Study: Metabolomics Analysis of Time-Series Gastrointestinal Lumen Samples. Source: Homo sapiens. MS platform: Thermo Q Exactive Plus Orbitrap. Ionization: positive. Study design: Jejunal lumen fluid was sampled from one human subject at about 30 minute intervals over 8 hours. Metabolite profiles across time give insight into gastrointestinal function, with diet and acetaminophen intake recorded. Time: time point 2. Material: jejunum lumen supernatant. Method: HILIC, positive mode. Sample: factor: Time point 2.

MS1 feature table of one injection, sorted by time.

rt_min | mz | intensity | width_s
11.20 | 95.049 | 7.9e5 | 13
11.20 | 115.123 | 5.6e5 | 33
11.20 | 70.065 | 1.5e5 | 34
11.21 | 139.123 | 9.1e5 | 9
11.23 | 84.960 | 2.0e6 | 4
11.23 | 214.068 | 1.8e5 | 15
11.24 | 88.112 | 7.3e5 | 4
11.24 | 103.131 | 1.3e5 | 6
11.25 | 60.045 | 8.3e5 | 4
11.25 | 61.040 | 4.6e5 | 53
11.27 | 73.084 | 3.1e5 | 33
11.28 | 102.128 | 1.5e6 | 6
11.28 | 214.109 | 3.5e5 | 24
11.29 | 111.092 | 1.2e6 | 4
11.29 | 95.049 | 8.9e5 | 3
11.30 | 118.065 | 1.9e6 | 3
11.30 | 77.039 | 2.1e6 | 13
11.30 | 214.150 | 5.6e5 | 4
11.30 | 142.997 | 1.7e5 | 108
11.31 | 84.960 | 1.8e6 | 4
11.31 | 214.081 | 1.3e6 | 37
11.31 | 142.004 | 2.4e5 | 22
11.31 | 198.177 | 1.9e5 | 15
11.31 | 214.957 | 1.7e5 | 6
11.31 | 213.228 | 1.7e5 | 9
11.32 | 60.045 | 8.9e5 | 5
11.32 | 79.021 | 4.8e5 | 46
11.33 | 237.078 | 1.5e5 | 17
11.34 | 298.878 | 1.7e5 | 2
11.36 | 111.092 | 1.0e6 | 2
11.37 | 102.128 | 1.6e6 | 5
11.37 | 214.147 | 7.6e5 | 27
11.37 | 113.964 | 3.6e5 | 52
11.38 | 118.087 | 2.1e6 | 3
11.38 | 118.066 | 1.3e6 | 2
11.38 | 214.064 | 1.5e5 | 3
11.41 | 84.960 | 1.7e6 | 6
11.42 | 75.100 | 9.1e5 | 4
11.43 | 77.039 | 1.9e6 | 3
11.43 | 88.112 | 6.8e5 | 13
11.43 | 95.049 | 7.7e5 | 9
11.43 | 60.045 | 7.5e5 | 2
11.45 | 77.039 | 1.9e6 | 2
11.45 | 111.092 | 1.1e6 | 2
11.45 | 103.956 | 1.5e5 | 2
11.45 | 139.123 | 9.0e5 | 8
11.45 | 214.064 | 1.8e5 | 6
11.46 | 83.061 | 2.8e5 | 5
11.47 | 214.035 | 6.3e5 | 7
11.48 | 77.039 | 2.0e6 | 10
11.48 | 139.123 | 8.9e5 | 8
11.48 | 142.004 | 2.2e5 | 14
11.48 | 84.960 | 1.6e6 | 4
11.48 | 102.128 | 1.6e6 | 7
11.48 | 111.092 | 1.1e6 | 5
11.49 | 97.969 | 3.0e5 | 20
11.50 | 88.076 | 2.3e6 | 2
11.50 | 84.960 | 1.5e6 | 3
11.50 | 95.049 | 8.2e5 | 6
11.52 | 88.112 | 7.6e5 | 5
11.55 | 125.987 | 1.2e6 | 3
11.55 | 60.045 | 8.7e5 | 8
11.56 | 214.145 | 7.1e5 | 21
11.58 | 107.071 | 1.7e5 | 12
11.58 | 214.064 | 1.6e5 | 3
11.58 | 303.885 | 1.8e5 | 40
11.59 | 125.987 | 1.2e6 | 20
11.59 | 111.092 | 1.0e6 | 6
11.59 | 213.228 | 1.6e5 | 3
11.59 | 214.958 | 1.4e5 | 2
11.60 | 84.960 | 1.4e6 | 5
11.60 | 144.983 | 9.2e5 | 33
11.61 | 142.004 | 2.2e5 | 4
11.61 | 139.964 | 1.6e5 | 18
11.61 | 95.049 | 8.1e5 | 7
11.62 | 214.064 | 1.5e5 | 4
11.63 | 78.042 | 1.7e5 | 26
11.64 | 113.964 | 4.0e5 | 53
11.65 | 102.128 | 1.6e6 | 9
11.65 | 84.960 | 1.3e6 | 5
11.65 | 214.032 | 7.8e5 | 36
11.65 | 88.112 | 7.0e5 | 9
11.66 | 141.959 | 2.1e6 | 52
11.66 | 259.148 | 1.9e6 | 166
11.66 | 140.127 | 1.3e5 | 1
11.66 | 77.039 | 2.0e6 | 3
11.66 | 198.177 | 1.8e5 | 18
11.67 | 158.962 | 5.2e5 | 79
11.67 | 214.113 | 2.2e5 | 28
11.68 | 111.092 | 1.0e6 | 4
11.68 | 159.970 | 6.5e5 | 99
11.70 | 61.040 | 5.8e5 | 78
11.71 | 60.045 | 8.7e5 | 11
11.73 | 102.128 | 1.6e6 | 3
11.73 | 95.049 | 8.1e5 | 5
11.73 | 142.004 | 2.3e5 | 10
11.73 | 214.116 | 1.8e5 | 9
11.76 | 102.128 | 1.7e6 | 1
11.76 | 144.139 | 1.4e5 | 19
11.76 | 186.957 | 1.3e5 | 13
